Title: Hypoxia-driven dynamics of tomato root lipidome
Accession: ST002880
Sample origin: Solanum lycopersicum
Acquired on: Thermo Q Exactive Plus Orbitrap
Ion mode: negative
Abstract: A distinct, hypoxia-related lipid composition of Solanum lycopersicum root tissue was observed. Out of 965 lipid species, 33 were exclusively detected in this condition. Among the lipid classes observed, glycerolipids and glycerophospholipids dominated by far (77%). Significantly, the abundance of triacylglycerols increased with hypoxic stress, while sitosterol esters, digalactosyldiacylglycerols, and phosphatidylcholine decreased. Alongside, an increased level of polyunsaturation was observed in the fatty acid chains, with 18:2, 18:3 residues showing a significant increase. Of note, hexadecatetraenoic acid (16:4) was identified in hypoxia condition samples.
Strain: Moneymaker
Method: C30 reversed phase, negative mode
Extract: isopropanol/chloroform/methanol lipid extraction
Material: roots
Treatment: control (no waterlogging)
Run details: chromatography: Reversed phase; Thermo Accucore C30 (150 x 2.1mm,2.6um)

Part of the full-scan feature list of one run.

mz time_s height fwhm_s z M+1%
112.9810 1785 1.6e5 50 - -
416.2277 1789 1.7e5 88 - -
180.8551 1792 1.1e5 60 - -
138.0185 1803 4.3e5 304 - -
113.0239 1803 1.2e5 15 - -
481.4629 1803 1.0e5 75 - -
112.9462 1805 1.1e5 15 - -
248.9468 1808 9.6e4 37 - -
248.9735 1808 8.7e4 45 - -
112.9803 1810 1.5e5 28 - -
359.1900 1813 2.4e5 88 - -
361.1871 1815 8.3e4 88 1 28
168.8354 1824 8.6e5 6 - -
221.8785 1824 4.2e5 10 - -
163.8691 1824 3.3e5 6 - -
174.8282 1824 2.7e5 6 - -
165.8662 1824 2.1e5 6 - -
165.8364 1824 1.7e5 6 - -
172.9405 1824 1.4e5 15 - -
207.8363 1824 1.3e5 6 - -
246.8525 1824 1.2e5 8 - -
196.9464 1824 1.0e5 6 - -
176.8255 1824 9.7e4 8 - -
248.9736 1824 8.8e4 24 - -
112.9805 1826 1.5e5 29 - -
162.8381 1832 1.9e5 149 - -
201.8015 1834 5.1e5 151 - -
168.8354 1839 8.6e5 8 - -
220.8772 1839 7.7e5 8 - -
219.8783 1839 6.9e5 8 - -
172.8291 1839 6.6e5 8 1 10
216.8793 1839 6.5e5 8 - -
190.8877 1839 4.7e5 8 - -
255.8223 1839 4.7e5 8 - -
257.8191 1839 4.4e5 8 - -
224.8800 1839 4.3e5 8 - -
163.8691 1839 4.1e5 8 - -
187.8881 1839 3.7e5 8 - -
170.9434 1839 3.6e5 29 - -
188.8871 1839 3.3e5 8 - -
184.8891 1839 3.3e5 8 - -
205.8393 1839 2.9e5 6 - -
207.8363 1839 2.8e5 8 - -
127.0365 1839 2.8e5 8 - -
165.8662 1839 2.6e5 6 - -
189.8884 1839 2.3e5 8 - -
192.8898 1839 2.3e5 8 - -
473.1828 1839 2.1e5 10 1 29
177.8444 1839 2.0e5 13 - -
186.8874 1839 2.0e5 8 - -
163.8394 1839 1.9e5 8 - -
259.8159 1839 1.8e5 10 - -
165.8365 1839 1.6e5 8 - -
187.9412 1839 1.5e5 47 - -
136.8710 1839 1.4e5 10 - -
158.8922 1839 1.4e5 13 - -
189.8686 1839 1.2e5 6 - -
185.8309 1839 1.1e5 10 - -
196.9464 1839 1.1e5 8 - -
144.8704 1839 9.4e4 13 - -
146.8974 1839 9.1e4 10 - -
209.8334 1839 9.1e4 6 - -
191.8657 1839 8.9e4 6 - -
178.8642 1839 8.7e4 6 - -
176.8254 1839 7.9e4 10 - -
112.9803 1840 1.9e5 52 - -
134.8741 1840 8.5e4 10 - -
132.9223 1845 3.9e5 13 - -
299.9193 1849 6.1e5 16 - -
113.0240 1849 1.5e5 19 - -
196.8108 1850 9.5e4 125 - -
320.0602 1853 1.5e5 16 - -
168.8354 1855 7.1e5 6 - -
264.9346 1855 6.9e5 28 1 4
172.8292 1855 5.4e5 8 - -
218.8776 1855 4.1e5 10 - -
163.8691 1855 2.9e5 6 - -
205.8392 1855 2.8e5 6 - -
207.8363 1855 2.3e5 6 - -
127.0365 1855 2.3e5 8 - -
293.0494 1855 1.9e5 10 - -
165.8662 1855 1.8e5 6 - -
112.9458 1855 1.6e5 23 - -
246.8525 1855 1.1e5 10 - -
189.8686 1855 8.8e4 8 - -
176.8254 1855 8.6e4 6 - -
248.9468 1857 9.6e4 41 - -
198.8078 1858 1.3e5 131 - -
271.0162 1862 8.8e5 446 - -
193.8150 1865 2.9e5 120 - -
132.9223 1866 4.0e5 16 - -
218.8169 1866 2.4e5 147 - -
160.8410 1866 1.9e5 154 - -
112.9448 1870 1.5e5 15 - -
257.8569 1871 1.5e5 87 - -
232.9865 1873 2.7e5 295 - -
259.8539 1873 9.8e4 91 - -
327.0548 1883 1.9e5 115 - -
178.0437 1883 1.0e5 173 - -
211.8459 1883 9.6e4 32 - -
